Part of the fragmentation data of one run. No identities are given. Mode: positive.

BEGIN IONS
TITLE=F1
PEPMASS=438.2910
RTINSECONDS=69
116.9679 62
195.0362 234
239.1534 44
244.2631 999
421.3521 45
438.2887 63
END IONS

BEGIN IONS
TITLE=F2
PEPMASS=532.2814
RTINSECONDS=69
86.0973 11
133.0851 17
162.9559 36
165.0912 11
184.0730 31
233.1883 20
277.2192 19
293.1830 9
311.2556 13
321.2446 14
403.2210 11
403.2426 26
473.2057 224
497.3566 17
515.3604 114
530.5282 13
532.2778 999
END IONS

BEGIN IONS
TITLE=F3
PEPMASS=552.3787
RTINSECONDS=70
184.0737 480
476.3117 48
494.3235 999
552.3736 127
END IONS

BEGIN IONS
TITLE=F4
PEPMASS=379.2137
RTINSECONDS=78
55.0629 144
59.0617 91
98.9756 43
100.1226 65
101.0655 119
105.0670 66
149.0232 504
149.0378 79
171.1214 56
189.1663 119
195.0369 121
196.9432 121
201.1835 92
202.0542 61
214.9541 436
217.0174 127
257.0002 242
258.9417 69
258.9636 226
280.0867 72
280.1018 371
297.1824 999
END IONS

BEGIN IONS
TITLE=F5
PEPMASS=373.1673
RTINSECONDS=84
59.0627 407
91.0557 103
134.0840 125
167.0868 104
192.9119 150
253.1843 129
263.2476 175
271.9279 148
271.9422 585
289.9495 229
291.1580 368
310.2762 95
313.1547 596
313.2286 143
332.1556 98
337.1969 330
337.3303 247
344.9641 150
355.2521 355
355.2795 524
355.3367 355
356.1154 999
END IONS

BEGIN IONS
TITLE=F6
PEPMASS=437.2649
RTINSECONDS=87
59.0628 118
149.0237 44
195.0352 57
256.9623 169
274.9919 47
317.1787 999
323.1234 50
335.1770 86
377.0584 50
377.2062 119
END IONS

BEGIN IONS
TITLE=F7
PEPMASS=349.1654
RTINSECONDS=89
55.0563 97
93.0719 126
113.0575 69
114.0675 105
131.0811 112
149.0194 80
264.2395 106
267.1693 999
270.2718 54
285.2526 221
289.1532 301
289.1776 222
331.1976 475
331.9596 119
END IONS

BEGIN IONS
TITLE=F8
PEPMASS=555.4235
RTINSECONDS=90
184.0728 223
185.0757 56
267.1626 999
285.1731 261
327.1862 113
495.3741 854
496.2534 84
497.3432 535
513.3789 72
END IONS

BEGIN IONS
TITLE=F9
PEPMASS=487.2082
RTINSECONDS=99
146.8725 40
146.9801 14
148.8907 46
232.9825 323
250.9930 78
293.1817 26
341.2986 21
367.0929 13
367.1911 61
367.2083 25
427.0100 97
445.0271 20
487.2078 999
END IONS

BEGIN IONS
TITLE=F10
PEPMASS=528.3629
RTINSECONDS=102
104.1081 13
240.1009 15
289.2736 14
339.2910 161
345.2993 58
387.2908 174
459.2466 16
469.2907 257
528.3628 999
END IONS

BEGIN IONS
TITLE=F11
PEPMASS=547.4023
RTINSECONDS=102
125.0003 51
184.0741 999
185.0771 260
293.1796 209
487.2088 89
488.2761 42
529.3500 87
END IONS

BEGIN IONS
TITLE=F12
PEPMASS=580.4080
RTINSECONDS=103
184.0741 545
504.3456 50
522.3554 999
580.4096 128
END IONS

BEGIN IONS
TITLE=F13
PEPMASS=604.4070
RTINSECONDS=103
184.0741 435
339.2891 40
485.2682 121
544.3392 551
546.3568 999
END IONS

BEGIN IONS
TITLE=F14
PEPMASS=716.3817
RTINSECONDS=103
184.0742 307
522.3564 999
716.3898 210
END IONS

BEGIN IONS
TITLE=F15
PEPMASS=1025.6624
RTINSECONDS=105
184.0738 109
522.3567 999
546.3571 90
1025.6559 460
END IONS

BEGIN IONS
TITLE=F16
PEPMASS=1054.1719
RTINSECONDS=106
184.0723 60
485.2706 37
519.3256 15
522.3516 358
523.3474 57
523.3666 86
532.3320 28
544.3328 88
544.3471 46
545.3387 44
546.3546 80
560.3111 18
799.5685 15
802.4954 18
814.0492 15
1039.6591 28
1039.6882 24
1040.6696 49
1042.6553 34
1043.6805 105
1043.7213 21
1054.1733 999
END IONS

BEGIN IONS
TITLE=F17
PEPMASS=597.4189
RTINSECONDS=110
343.1966 999
456.3391 49
537.2256 582
597.4171 184
END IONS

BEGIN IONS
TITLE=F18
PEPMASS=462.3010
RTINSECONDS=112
100.1127 56
268.1701 208
268.2621 39
281.1795 242
282.1822 330
300.1851 96
341.0187 155
341.2022 85
342.2027 285
343.1960 947
344.1992 118
384.1968 56
400.2017 38
401.1969 100
402.2096 706
402.2626 38
419.2453 49
429.0876 92
445.1099 181
445.2813 70
445.3751 50
462.2986 999
END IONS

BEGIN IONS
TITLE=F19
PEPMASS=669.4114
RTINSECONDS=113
195.0339 36
282.2818 23
319.1944 24
331.1955 16
341.1902 12
343.1946 110
367.2097 13
389.2451 27
427.0119 80
475.2432 23
486.3235 40
486.3428 33
522.3558 15
545.3605 22
609.0731 20
609.2981 13
609.3274 13
609.4273 35
609.4633 29
610.3165 34
611.3531 13
669.4139 999
END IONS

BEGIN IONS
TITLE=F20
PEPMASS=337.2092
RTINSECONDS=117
59.0623 246
95.0872 40
143.1182 43
153.0241 41
170.9956 62
201.0484 109
217.0165 104
277.0291 77
279.0913 613
302.2916 122
319.1953 999
320.3018 294
END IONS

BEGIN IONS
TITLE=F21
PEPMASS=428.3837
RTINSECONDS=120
59.0623 213
100.1123 229
271.1532 124
293.1797 97
294.1810 300
302.1442 42
307.1960 290
308.1988 999
326.2110 99
367.2172 67
368.2171 269
369.2162 85
411.3089 110
428.3827 552
END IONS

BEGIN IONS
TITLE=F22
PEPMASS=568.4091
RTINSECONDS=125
184.0736 135
374.3045 186
492.3454 59
510.3553 999
568.4098 122
END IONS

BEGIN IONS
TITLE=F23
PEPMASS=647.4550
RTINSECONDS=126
184.0728 49
293.1812 146
307.1929 33
319.1961 634
337.2071 65
367.2109 34
379.2269 45
548.3707 35
587.3110 34
587.4351 297
647.4529 999
END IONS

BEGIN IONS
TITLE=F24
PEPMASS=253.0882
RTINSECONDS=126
59.0628 372
116.9679 666
195.0367 999
253.0915 78
END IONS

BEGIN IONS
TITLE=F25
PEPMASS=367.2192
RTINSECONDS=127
293.1754 55
307.1952 999
308.1940 62
325.2037 128
END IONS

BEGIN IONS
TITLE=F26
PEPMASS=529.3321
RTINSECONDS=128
86.0952 20
122.0719 62
140.9864 25
201.0426 406
201.0647 50
217.0169 148
233.2212 32
286.9409 48
335.1228 39
335.1466 58
335.1931 39
335.2188 385
335.2622 188
388.2913 41
408.2884 184
449.2083 30
469.1768 30
486.2660 194
492.3372 62
529.3299 999
END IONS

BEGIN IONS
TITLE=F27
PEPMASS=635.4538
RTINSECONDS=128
184.0742 65
185.0761 15
293.1784 319
307.1953 281
308.2001 17
311.1909 28
319.1963 40
325.2040 39
351.2694 21
367.2099 52
367.2332 38
548.3832 27
575.4189 32
575.4363 175
581.1842 16
635.4579 999
END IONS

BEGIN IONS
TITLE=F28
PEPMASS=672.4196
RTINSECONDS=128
184.0734 236
195.0344 13
344.2487 16
433.2447 12
459.2834 40
473.2685 52
508.3041 13
508.3286 10
531.3820 54
532.3344 51
559.0752 17
589.1030 10
612.3184 14
612.4067 11
613.3309 53
613.3554 18
655.3878 29
655.4293 11
672.4246 999
END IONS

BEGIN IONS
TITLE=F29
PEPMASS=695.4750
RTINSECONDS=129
293.1804 279
307.1932 49
367.2197 188
427.0101 116
427.2357 186
445.0165 52
575.4325 80
635.4521 999
636.4583 65
695.4772 146
END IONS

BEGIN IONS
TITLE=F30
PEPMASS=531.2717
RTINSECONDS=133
119.0860 370
133.0641 78
217.0209 19
232.9841 36
235.1500 19
243.0991 24
263.1296 71
274.2737 139
275.2801 160
307.1181 46
337.1528 20
390.3037 45
397.2027 60
402.7701 22
411.0342 52
411.1811 59
471.1433 17
471.1963 34
471.3388 30
472.2933 88
490.2252 70
531.2775 999
END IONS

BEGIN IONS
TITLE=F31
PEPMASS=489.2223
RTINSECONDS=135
146.8748 33
148.8895 49
195.0426 22
232.9825 385
250.9942 85
276.9827 18
294.1700 18
294.9964 259
295.1952 34
369.2048 25
369.2461 16
429.2216 21
429.2367 25
489.2226 999
END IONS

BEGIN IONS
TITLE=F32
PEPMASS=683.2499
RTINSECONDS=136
293.1792 174
367.2147 94
427.0120 274
427.2372 256
623.4532 999
683.2522 261
END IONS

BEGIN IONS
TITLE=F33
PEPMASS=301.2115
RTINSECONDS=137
253.2764 59
265.2694 81
283.2817 497
301.2117 999
END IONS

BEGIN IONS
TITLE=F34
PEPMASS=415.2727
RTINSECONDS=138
295.1949 999
313.2048 165
355.2149 185
END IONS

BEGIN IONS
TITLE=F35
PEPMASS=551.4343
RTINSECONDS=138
184.0725 40
295.1957 999
313.2057 203
431.1904 61
491.2316 99
493.3732 44
551.4295 716
END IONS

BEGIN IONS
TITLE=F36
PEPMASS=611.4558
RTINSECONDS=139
295.1942 999
313.2043 210
355.2179 87
491.2486 52
551.2604 66
551.4390 880
569.4432 62
611.4500 204
END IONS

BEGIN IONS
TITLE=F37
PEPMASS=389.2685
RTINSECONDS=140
116.9678 306
134.9774 43
149.0232 52
195.0361 999
329.2315 70
371.0576 201
389.2646 459
END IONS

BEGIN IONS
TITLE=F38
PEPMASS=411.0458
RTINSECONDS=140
217.0184 999
317.3259 84
351.2286 208
411.0474 155
END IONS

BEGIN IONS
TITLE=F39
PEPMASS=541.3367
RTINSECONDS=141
89.0591 17
116.9695 55
134.9862 8
146.9806 8
177.0261 31
184.0743 7
195.0355 180
235.0794 172
328.2015 10
373.9738 8
421.2261 9
482.3400 10
483.2850 112
524.4170 30
541.3366 999
END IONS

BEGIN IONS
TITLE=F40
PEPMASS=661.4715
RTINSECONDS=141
345.2115 999
363.2213 66
405.2378 54
601.4528 311
661.4618 254
END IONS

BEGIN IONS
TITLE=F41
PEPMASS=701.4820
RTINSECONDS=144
184.0733 45
395.2248 999
END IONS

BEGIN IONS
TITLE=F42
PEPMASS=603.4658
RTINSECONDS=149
321.2107 999
339.2213 173
603.4659 462
END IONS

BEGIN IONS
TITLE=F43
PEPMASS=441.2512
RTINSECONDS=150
321.2108 999
339.2216 144
381.2336 135
END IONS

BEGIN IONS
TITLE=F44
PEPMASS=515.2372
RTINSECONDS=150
100.1120 9
146.8737 7
148.8900 20
181.0253 8
232.9826 173
250.9937 61
321.2131 101
339.2247 37
351.1701 17
385.2863 20
395.1209 9
455.3130 14
459.1944 13
484.3072 25
493.3298 10
515.2407 999
END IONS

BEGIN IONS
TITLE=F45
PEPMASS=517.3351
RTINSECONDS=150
116.9686 255
134.9764 63
177.0253 94
194.0521 70
195.0355 999
218.0478 51
235.0782 865
457.3725 66
458.2483 125
459.2549 44
459.2845 667
517.3407 350
END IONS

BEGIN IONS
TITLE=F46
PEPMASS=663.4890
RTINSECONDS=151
321.2108 999
339.2210 157
381.2339 65
522.3244 49
603.4678 772
663.4901 84
END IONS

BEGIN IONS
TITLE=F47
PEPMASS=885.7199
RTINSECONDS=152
321.2112 503
339.2227 74
603.4686 999
885.7208 197
END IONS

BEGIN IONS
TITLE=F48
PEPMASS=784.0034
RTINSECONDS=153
184.0734 93
501.7941 42
506.3540 65
524.3733 999
543.3470 67
722.9019 80
724.5057 54
784.0040 222
END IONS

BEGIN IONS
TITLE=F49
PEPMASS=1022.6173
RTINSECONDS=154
184.0736 41
524.3710 908
525.3919 41
691.5089 45
691.5276 129
692.5382 329
978.5002 37
1004.6157 46
1022.6155 999
END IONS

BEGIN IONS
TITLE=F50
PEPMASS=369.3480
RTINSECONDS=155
169.1711 159
170.1528 685
187.1824 136
198.1834 95
225.2326 242
226.2163 896
243.2448 223
309.2114 124
352.3289 41
369.3484 999
END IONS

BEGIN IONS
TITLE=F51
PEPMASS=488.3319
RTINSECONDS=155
195.0406 53
252.0079 61
295.1830 33
295.2000 139
307.2251 50
308.2389 33
310.3102 84
341.3134 216
368.2549 27
391.3383 75
427.2817 605
428.0207 79
429.2471 168
445.2959 434
446.0412 40
470.3115 165
488.3368 999
END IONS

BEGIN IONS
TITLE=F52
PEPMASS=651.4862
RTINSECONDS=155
184.0738 41
295.1946 133
313.2099 29
321.2099 211
339.2199 28
369.2365 35
591.4652 50
651.4875 999
END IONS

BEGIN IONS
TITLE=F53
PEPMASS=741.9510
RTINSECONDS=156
341.3037 493
421.2646 58
464.3136 351
482.3314 999
547.3687 132
613.2350 70
END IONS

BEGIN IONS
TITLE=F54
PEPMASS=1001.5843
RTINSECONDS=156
341.3063 17
365.2630 15
613.2198 15
659.2913 229
879.4848 112
897.4960 51
940.5488 150
958.5593 31
983.5869 16
998.3873 10
1001.5861 999
END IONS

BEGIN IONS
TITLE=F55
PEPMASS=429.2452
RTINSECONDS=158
195.0353 48
295.1952 999
309.2111 180
313.2050 123
369.2339 150
371.0567 80
END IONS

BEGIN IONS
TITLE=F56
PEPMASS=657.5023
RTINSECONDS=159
327.2280 351
527.1929 41
528.1854 63
581.2438 57
583.2515 101
584.2561 318
640.3162 999
657.5074 114
END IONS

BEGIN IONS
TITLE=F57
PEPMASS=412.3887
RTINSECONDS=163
59.0635 752
100.1102 78
149.0235 48
217.0173 322
218.0231 384
232.9863 47
293.0070 30
301.2638 31
316.3114 47
316.3282 86
352.2289 49
353.2667 271
354.2762 33
394.3074 35
412.3924 999
END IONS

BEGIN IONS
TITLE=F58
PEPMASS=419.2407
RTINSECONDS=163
117.0694 206
149.0253 54
359.2261 999
377.2396 81
384.3404 67
401.3504 42
402.3357 42
419.2461 150
END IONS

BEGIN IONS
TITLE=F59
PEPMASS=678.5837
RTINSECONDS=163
239.2375 138
313.2747 731
331.2856 999
348.3124 432
END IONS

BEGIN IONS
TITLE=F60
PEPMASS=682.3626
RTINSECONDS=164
313.2719 8
469.1138 9
525.1827 27
581.2438 106
637.3078 193
682.3647 999
END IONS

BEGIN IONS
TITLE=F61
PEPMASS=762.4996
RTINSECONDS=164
184.0723 70
295.1932 90
369.2337 38
431.2415 25
432.2257 520
441.9906 30
699.5057 49
700.4839 23
700.5149 35
702.4899 35
702.5156 31
744.5010 23
744.5228 44
762.5063 999
END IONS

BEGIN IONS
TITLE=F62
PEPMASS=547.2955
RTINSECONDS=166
217.0177 999
238.9998 65
353.2448 70
353.2655 73
427.0074 53
488.2843 41
547.2979 240
END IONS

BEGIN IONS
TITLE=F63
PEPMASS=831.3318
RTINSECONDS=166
116.9675 60
184.0734 85
195.0363 999
672.4961 56
690.5036 52
813.5103 100
813.5624 53
831.3372 971
END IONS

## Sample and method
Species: Homo sapiens
Strain: Huh-7
Material: cultured liver cells
Method: positive mode QTOF
Dataset: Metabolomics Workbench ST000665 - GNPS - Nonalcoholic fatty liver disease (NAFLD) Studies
